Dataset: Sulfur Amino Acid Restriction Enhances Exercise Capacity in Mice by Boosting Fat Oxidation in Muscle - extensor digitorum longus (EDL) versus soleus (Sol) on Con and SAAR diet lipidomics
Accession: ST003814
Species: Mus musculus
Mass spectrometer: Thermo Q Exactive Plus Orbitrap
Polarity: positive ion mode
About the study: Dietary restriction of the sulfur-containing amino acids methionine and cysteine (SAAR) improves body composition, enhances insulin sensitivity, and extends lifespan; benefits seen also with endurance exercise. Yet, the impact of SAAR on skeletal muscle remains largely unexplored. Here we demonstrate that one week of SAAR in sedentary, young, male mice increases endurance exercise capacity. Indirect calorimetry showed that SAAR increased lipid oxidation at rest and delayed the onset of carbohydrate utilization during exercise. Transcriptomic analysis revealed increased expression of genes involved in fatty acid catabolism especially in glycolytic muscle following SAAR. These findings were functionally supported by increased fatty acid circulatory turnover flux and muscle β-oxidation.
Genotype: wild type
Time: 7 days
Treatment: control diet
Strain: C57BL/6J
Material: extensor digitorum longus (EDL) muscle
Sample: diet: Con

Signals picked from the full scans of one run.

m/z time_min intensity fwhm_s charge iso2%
713.782 5.60 1.3e6 9 3 -
762.802 5.60 4.2e5 10 - -
609.379 5.60 3.1e5 10 2 -
598.371 5.60 2.8e5 7 - -
757.808 5.63 1.2e6 9 3 -
743.133 5.63 1.1e6 7 3 -
562.109 5.63 6.4e5 7 - -
573.116 5.63 6.2e5 7 - -
561.858 5.63 6.1e5 7 - -
572.865 5.63 5.5e5 9 2 -
609.630 5.63 4.1e5 9 - -
791.819 5.63 2.9e5 9 3 -
573.617 5.63 2.1e5 7 - -
772.483 5.65 9.5e5 7 3 -
787.159 5.65 8.9e5 9 3 -
595.129 5.65 7.0e5 7 - -
583.871 5.65 6.3e5 7 2 -
584.122 5.65 5.5e5 9 - -
594.878 5.65 5.0e5 7 2 -
620.386 5.65 3.4e5 9 2 -
631.643 5.65 3.0e5 10 - -
806.494 5.65 3.0e5 9 3 -
642.398 5.65 2.6e5 10 2 -
821.169 5.65 2.1e5 10 3 -
801.834 5.67 7.3e5 9 3 -
605.885 5.67 6.5e5 7 - -
816.510 5.67 6.3e5 9 3 -
617.142 5.67 5.6e5 9 2 -
606.135 5.67 5.6e5 7 2 -
616.891 5.67 5.3e5 9 2 -
642.649 5.67 3.7e5 7 - -
620.636 5.67 3.1e5 9 - -
631.392 5.67 2.7e5 10 2 -
835.845 5.67 2.3e5 9 3 -
628.148 5.70 7.0e5 7 - -
831.185 5.70 6.3e5 9 3 -
639.155 5.70 5.9e5 7 2 -
845.860 5.70 5.7e5 6 3 -
627.897 5.70 5.1e5 9 2 -
653.656 5.70 2.8e5 10 - -
865.530 5.70 2.8e5 7 - -
675.669 5.70 2.5e5 7 - -
650.161 5.72 6.4e5 9 - -
860.536 5.72 5.3e5 9 3 -
649.911 5.72 5.1e5 7 - -
638.904 5.72 4.8e5 7 - -
661.419 5.72 4.8e5 6 - -
875.211 5.72 4.7e5 9 3 -
664.663 5.72 2.8e5 9 - -
664.414 5.72 2.6e5 14 2 -
880.206 5.72 2.6e5 6 - -
697.682 5.72 2.4e5 7 - -
628.649 5.72 2.2e5 7 - -
675.418 5.72 2.1e5 6 2 -
672.174 5.74 6.2e5 7 - -
661.168 5.74 6.1e5 9 - -
671.924 5.74 4.7e5 9 2 -
904.563 5.74 4.6e5 9 3 -
683.181 5.74 4.3e5 11 2 -
682.930 5.74 4.2e5 6 2 -
889.887 5.74 4.1e5 9 3 -
550.152 5.74 2.4e5 6 - -
672.676 5.74 2.3e5 9 - -
708.439 5.74 2.2e5 11 2 -
686.676 5.74 2.1e5 7 - -
661.669 5.74 2.1e5 6 - -
694.187 5.77 6.6e5 7 - -
705.194 5.77 6.1e5 7 - -
715.950 5.77 5.3e5 7 2 -
704.943 5.77 4.5e5 7 2 -
693.937 5.77 4.3e5 7 2 -
919.238 5.77 3.5e5 9 3 -
948.588 5.77 3.4e5 7 3 -
933.913 5.77 3.0e5 9 3 -
558.957 5.77 2.9e5 7 - -
719.695 5.77 2.4e5 7 - -
576.768 5.77 2.4e5 6 - -
694.689 5.77 2.2e5 6 - -
730.702 5.77 2.1e5 10 - -
749.220 5.79 7.3e5 7 2 -
738.214 5.79 6.5e5 9 - -
738.465 5.79 5.9e5 9 - -
727.207 5.79 5.8e5 9 - -
716.201 5.79 5.6e5 7 - -
726.956 5.79 4.1e5 7 2 -
603.184 5.79 3.6e5 6 - -
737.963 5.79 3.5e5 9 - -
585.373 5.79 3.3e5 7 - -
594.178 5.79 3.1e5 7 - -
963.264 5.79 2.9e5 7 3 -
977.940 5.79 2.8e5 6 3 -
593.978 5.79 2.7e5 6 - -
727.709 5.79 2.5e5 10 - -
576.567 5.79 2.5e5 7 - -
716.702 5.79 2.3e5 7 - -
585.172 5.79 2.2e5 7 - -
760.227 5.82 5.9e5 7 - -
771.233 5.82 5.6e5 8 2 -
759.976 5.82 4.7e5 7 2 -
629.600 5.82 4.6e5 7 - -
620.594 5.82 4.1e5 6 - -
770.982 5.82 4.1e5 6 2 -
748.969 5.82 4.0e5 7 2 -
611.989 5.82 3.7e5 6 - -
602.983 5.82 3.5e5 7 - -
620.794 5.82 3.1e5 7 - -
602.783 5.82 2.2e5 10 - -
782.240 5.84 6.3e5 7 2 -
793.247 5.84 6.3e5 8 2 -
815.260 5.84 5.3e5 8 - -
804.253 5.84 5.2e5 7 2 -
655.815 5.84 4.8e5 7 - -
629.399 5.84 4.5e5 7 - -
638.204 5.84 4.4e5 8 - -
792.996 5.84 4.2e5 7 - -
804.002 5.84 3.8e5 6 2 -
781.989 5.84 3.7e5 7 2 -
647.210 5.84 3.6e5 6 - -
629.800 5.84 3.5e5 6 - -
655.614 5.84 3.1e5 8 - -
638.605 5.84 2.5e5 6 - -
826.266 5.86 6.3e5 7 - -
837.273 5.86 5.9e5 6 - -
848.279 5.86 4.9e5 7 2 -
682.230 5.86 4.8e5 7 - -
664.620 5.86 4.7e5 7 - -
673.425 5.86 4.5e5 7 - -
673.626 5.86 4.3e5 7 - -
815.009 5.86 4.1e5 7 2 -
647.009 5.86 3.6e5 8 - -
656.015 5.86 3.6e5 7 - -
826.016 5.86 3.1e5 7 2 -
673.826 5.86 2.9e5 7 - -
826.768 5.86 2.7e5 8 - -
656.216 5.86 2.6e5 7 - -
564.194 5.86 2.1e5 8 - -
859.286 5.89 6.0e5 7 2 -
870.292 5.89 5.4e5 6 2 -
859.537 5.89 4.7e5 7 - -
881.550 5.89 4.1e5 7 - -
870.543 5.89 4.0e5 7 - -
708.646 5.89 3.9e5 6 - -
691.236 5.89 3.9e5 8 - -
691.035 5.89 3.7e5 8 - -
682.430 5.89 3.7e5 8 - -
881.299 5.89 3.6e5 7 2 -
699.841 5.89 3.6e5 7 - -
837.022 5.89 3.2e5 6 2 -
848.029 5.89 3.0e5 7 2 -
593.712 5.89 3.0e5 7 - -
700.041 5.89 3.0e5 7 - -
700.242 5.89 2.7e5 8 - -
691.436 5.89 2.6e5 6 - -
709.047 5.89 2.4e5 7 - -
870.042 5.89 2.2e5 7 - -
892.556 5.91 3.5e5 7 - -
717.451 5.91 3.4e5 7 - -
708.847 5.91 3.4e5 7 - -
743.867 5.91 3.3e5 8 - -
726.256 5.91 3.3e5 11 - -
914.570 5.91 3.2e5 7 - -
717.652 5.91 3.1e5 6 - -
892.306 5.91 2.9e5 8 2 -
914.821 5.91 2.5e5 6 - -
726.456 5.91 2.5e5 8 - -
744.068 5.91 2.4e5 8 - -
717.853 5.91 2.2e5 7 - -
881.048 5.91 2.2e5 8 1 -
437.258 5.91 2.2e5 31 - -
735.062 5.91 2.1e5 8 - -
925.325 5.93 2.8e5 8 2 -
735.262 5.93 2.4e5 7 - -
925.576 5.93 2.2e5 7 - -
936.583 5.93 2.0e5 6 - -
302.196 6.03 1.3e6 23 1 -
394.222 6.03 1.0e6 45 1 -
679.315 6.03 4.9e5 14 1 -
266.173 6.03 3.9e5 10 - -
683.405 6.03 2.9e5 17 - -
285.170 6.03 2.1e5 30 - -
657.389 6.05 2.1e5 23 - -
748.396 6.07 9.0e5 16 1 -
327.159 6.07 7.8e5 11 1 -
753.352 6.07 2.4e5 11 - -
674.360 6.10 1.9e6 16 1 -
315.159 6.10 7.1e5 10 - -
605.278 6.10 7.1e5 16 1 -
822.433 6.10 3.9e5 16 - -
383.167 6.10 2.1e5 23 - -
358.259 6.12 1.2e6 28 1 -
531.242 6.12 6.8e5 21 1 -
385.183 6.12 5.0e5 49 - -
330.227 6.12 4.1e5 24 - -
307.151 6.12 3.5e5 24 - -
440.213 6.14 3.8e5 24 - -
616.318 6.17 2.1e5 17 - -
510.327 6.19 1.0e6 35 - -
316.248 6.19 8.0e5 8 - -
542.281 6.19 3.9e5 22 - -
584.364 6.22 4.7e5 18 - -
372.238 6.24 1.1e6 11 - -
619.294 6.24 7.8e5 14 - -
762.412 6.24 4.7e5 17 - -
535.331 6.24 4.4e5 22 - -
597.368 6.24 4.1e5 18 - -
693.330 6.24 3.2e5 10 - -
611.383 6.24 3.1e5 18 - -
348.202 6.24 2.0e5 21 - -
688.375 6.26 1.2e6 18 1 -
545.257 6.26 1.2e6 14 1 -
468.244 6.26 8.7e5 20 - -
457.204 6.26 5.2e5 18 - -
537.347 6.26 5.0e5 29 - -
496.275 6.26 3.9e5 28 - -
749.356 6.26 2.1e5 8 - -
471.220 6.29 9.7e5 15 - -
744.401 6.29 8.0e5 35 1 -
311.128 6.29 7.0e5 8 - -
607.294 6.29 2.8e5 10 - -
372.274 6.31 4.6e5 42 - -
602.338 6.31 4.2e5 14 - -
820.454 6.31 4.1e5 14 - -
496.239 6.31 3.7e5 14 - -
660.395 6.31 2.8e5 10 - -
670.364 6.33 1.7e6 31 1 -
678.406 6.33 7.8e5 54 - -
533.257 6.33 6.2e5 18 - -
597.937 6.33 3.4e5 49 - -
353.172 6.33 3.3e5 8 - -
554.281 6.33 3.2e5 22 - -
579.357 6.33 3.1e5 15 - -
760.396 6.33 2.9e5 11 - -
746.417 6.36 8.5e5 22 - -
429.248 6.36 7.8e5 8 - -
261.109 6.36 7.2e5 14 - -
528.302 6.36 6.7e5 20 - -
677.335 6.36 6.2e5 15 - -
406.207 6.36 6.1e5 15 - -
332.206 6.36 5.3e5 28 - -
435.278 6.36 5.1e5 15 - -
533.351 6.36 5.0e5 20 - -
675.320 6.36 4.6e5 15 - -
433.299 6.36 4.0e5 18 - -
556.333 6.36 3.8e5 18 - -
309.130 6.36 3.8e5 6 - -
277.140 6.36 3.4e5 8 - -
528.317 6.36 3.2e5 21 - -
624.323 6.36 3.1e5 13 - -
506.332 6.38 1.9e6 33 1 -
672.380 6.38 1.8e6 24 1 -
397.183 6.38 9.8e5 11 - -
612.323 6.38 8.9e5 31 - -
325.143 6.38 8.1e5 7 - -
480.244 6.38 6.3e5 15 - -
360.180 6.38 6.3e5 6 - -
601.283 6.38 5.6e5 20 - -
343.154 6.38 5.1e5 6 - -
642.333 6.38 4.1e5 14 - -
422.238 6.38 4.0e5 22 - -
536.270 6.38 3.9e5 11 - -
317.175 6.38 3.8e5 6 - -
265.143 6.38 3.8e5 13 - -
477.325 6.38 3.7e5 15 - -
610.307 6.38 3.2e5 15 - -
602.390 6.38 3.0e5 17 - -
752.406 6.38 2.7e5 8 - -
568.296 6.40 7.9e5 21 - -
342.263 6.40 5.4e5 11 - -
686.359 6.40 4.8e5 22 - -
442.337 6.40 4.4e5 7 - -
818.438 6.40 3.5e5 17 - -
394.207 6.42 1.5e6 14 - -
364.196 6.42 1.3e6 13 - -
459.220 6.42 9.8e5 17 - -
450.233 6.42 9.0e5 38 - -
603.299 6.42 7.7e5 20 - -
680.422 6.42 7.5e5 50 1 -
354.263 6.42 5.7e5 10 - -
970.506 6.42 4.2e5 6 - -
698.432 6.42 4.1e5 18 - -
512.321 6.42 3.5e5 15 - -
896.469 6.45 1.5e6 10 1 -
538.286 6.45 1.3e6 28 - -
716.407 6.45 1.2e6 25 1 -
454.264 6.45 9.8e5 17 - -
827.388 6.45 7.3e5 7 - -
529.262 6.45 7.2e5 24 - -
482.296 6.45 6.9e5 15 - -
455.225 6.45 5.2e5 19 - -
478.338 6.45 5.1e5 24 - -
558.327 6.45 5.1e5 15 - -
415.232 6.45 5.0e5 17 - -
527.246 6.45 5.0e5 18 - -
590.287 6.45 5.0e5 10 - -
419.242 6.45 4.9e5 7 - -
654.406 6.45 4.8e5 26 - -
297.206 6.45 4.7e5 14 - -
734.432 6.45 4.7e5 11 - -
778.406 6.45 4.6e5 7 - -
461.294 6.45 4.5e5 20 - -
690.405 6.45 4.4e5 8 - -
876.480 6.45 4.2e5 14 - -
460.254 6.45 3.8e5 17 - -
384.238 6.45 3.3e5 8 - -
536.343 6.47 1.6e6 45 - -
253.143 6.47 1.5e6 11 - -
580.369 6.47 1.2e6 32 1 -
490.337 6.47 1.1e6 39 - -
704.370 6.47 9.2e5 10 - -
624.395 6.47 9.2e5 38 - -
802.443 6.47 8.2e5 19 - -
279.122 6.47 7.8e5 8 - -
660.380 6.47 7.6e5 10 - -
590.390 6.47 7.2e5 54 - -
604.354 6.47 6.3e5 7 - -
700.375 6.47 6.2e5 24 - -
668.422 6.47 5.7e5 15 - -
514.301 6.47 5.2e5 14 - -
800.428 6.47 5.0e5 18 - -
634.416 6.47 5.0e5 56 - -
587.304 6.47 4.7e5 22 - -
459.314 6.47 4.5e5 18 - -
804.459 6.47 4.1e5 11 - -
661.340 6.47 4.0e5 15 - -
480.317 6.47 3.4e5 25 - -
426.321 6.47 3.4e5 21 - -
753.351 6.49 2.0e6 10 1 -
538.322 6.49 1.9e6 28 1 -
477.336 6.49 8.2e5 18 - -
379.216 6.49 5.8e5 10 - -
608.400 6.49 5.6e5 22 - -
600.359 6.49 4.6e5 13 - -
591.299 6.49 4.3e5 13 - -
505.320 6.49 3.5e5 20 - -
630.333 6.52 1.7e6 14 - -
344.279 6.52 1.6e6 8 - -
586.343 6.52 1.5e6 13 1 -
530.317 6.52 1.5e6 8 - -
606.385 6.52 1.2e6 54 1 -
368.279 6.52 1.1e6 11 - -
730.422 6.52 1.1e6 17 - -
578.354 6.52 1.0e6 54 - -
880.474 6.52 8.8e5 8 - -
702.390 6.52 8.6e5 11 - -
668.349 6.52 6.6e5 25 - -
564.374 6.52 6.6e5 43 - -
811.393 6.52 6.0e5 6 - -
422.202 6.52 5.4e5 14 - -
400.305 6.52 5.1e5 21 - -
568.369 6.52 4.9e5 21 - -
742.386 6.52 4.6e5 21 - -
516.250 6.52 4.5e5 6 - -
513.267 6.52 4.4e5 15 - -
710.432 6.52 4.1e5 20 - -
756.437 6.54 1.9e6 17 1 -
728.406 6.54 1.5e6 22 1 -
265.180 6.54 1.5e6 25 - -
550.359 6.54 1.5e6 42 1 -
356.279 6.54 1.2e6 11 - -
650.411 6.54 1.1e6 45 - -
341.232 6.54 9.5e5 8 - -
283.190 6.54 8.9e5 17 - -
449.258 6.54 7.9e5 24 - -
594.385 6.54 7.9e5 26 - -
786.448 6.54 7.8e5 21 - -
452.285 6.54 7.6e5 14 - -
526.322 6.54 7.4e5 13 - -
517.262 6.54 6.3e5 15 - -
659.325 6.54 6.0e5 22 - -
774.448 6.54 5.8e5 15 - -
382.295 6.54 5.7e5 7 - -
578.390 6.54 4.9e5 19 - -
858.469 6.54 4.8e5 18 - -
733.362 6.54 4.1e5 18 - -
638.411 6.54 4.0e5 21 - -
576.374 6.56 1.3e6 46 1 -
255.159 6.56 1.3e6 11 - -
804.422 6.56 1.1e6 17 - -
616.354 6.56 6.2e5 18 - -
878.459 6.56 5.1e5 10 - -
737.357 6.59 1.2e6 11 - -
700.412 6.59 1.0e6 21 - -
494.260 6.59 1.0e6 32 - -
670.401 6.59 7.6e5 28 - -
494.332 6.59 5.8e5 25 - -
441.209 6.61 1.9e6 18 - -
542.317 6.61 1.3e6 15 - -
520.348 6.61 1.2e6 28 - -
740.443 6.61 1.1e6 26 - -
534.363 6.61 1.0e6 36 - -
585.288 6.61 5.8e5 21 - -
355.211 6.61 5.7e5 14 - -
714.427 6.61 5.7e5 19 - -
686.396 6.61 5.7e5 21 - -
814.479 6.61 5.3e5 12 - -
458.347 6.61 4.8e5 11 - -
502.337 6.63 1.9e6 35 - -
638.375 6.63 1.8e6 26 1 -
596.364 6.63 1.8e6 11 - -
382.243 6.63 1.7e6 10 - -
